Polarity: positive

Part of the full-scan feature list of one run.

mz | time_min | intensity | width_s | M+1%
122.026 | 2.04 | 6.1e0 | 2 | -
288.206 | 2.05 | 2.0e1 | 3 | -
259.087 | 2.06 | 8.1e0 | 3 | -
202.954 | 2.08 | 1.4e1 | 3 | -
102.090 | 2.08 | 6.1e0 | 3 | -
111.020 | 2.10 | 1.8e1 | 19 | -
115.966 | 2.11 | 9.1e0 | 5 | -
204.983 | 2.11 | 6.1e0 | 4 | -
102.011 | 2.11 | 1.1e1 | 4 | -
334.162 | 2.12 | 3.1e1 | 4 | -
184.058 | 2.12 | 2.3e1 | 4 | -
112.960 | 2.12 | 1.1e1 | 3 | -
142.964 | 2.13 | 8.2e0 | 5 | -
189.959 | 2.13 | 6.1e0 | 3 | -
232.974 | 2.14 | 6.1e0 | 4 | -
158.003 | 2.17 | 2.2e1 | 7 | -
111.981 | 2.17 | 1.6e1 | 4 | -
132.102 | 2.18 | 1.0e1 | 4 | -
166.086 | 2.18 | 6.1e0 | 4 | -
154.998 | 2.20 | 7.1e0 | 5 | -
307.079 | 2.21 | 1.7e1 | 9 | -
143.961 | 2.21 | 9.1e0 | 4 | -
568.139 | 2.22 | 2.3e1 | 3 | -
128.952 | 2.22 | 4.9e1 | 42 | -
156.961 | 2.22 | 6.1e0 | 4 | -
186.958 | 2.23 | 2.8e1 | 14 | -
114.976 | 2.23 | 1.6e1 | 6 | -
131.968 | 2.23 | 6.4e0 | 6 | -
189.112 | 2.23 | 6.1e0 | 2 | -
112.961 | 2.24 | 1.2e1 | 5 | -
143.046 | 2.24 | 9.1e0 | 2 | -
130.007 | 2.26 | 1.2e1 | 5 | -
182.080 | 2.30 | 9.1e0 | 4 | -
112.014 | 2.30 | 7.1e0 | 3 | -
356.015 | 2.32 | 2.1e1 | 4 | -
112.955 | 2.32 | 8.1e0 | 8 | -
128.949 | 2.33 | 4.9e1 | 5 | -
102.087 | 2.33 | 6.1e0 | 3 | -
111.023 | 2.33 | 1.8e1 | 6 | -
331.206 | 2.35 | 7.1e0 | 4 | -
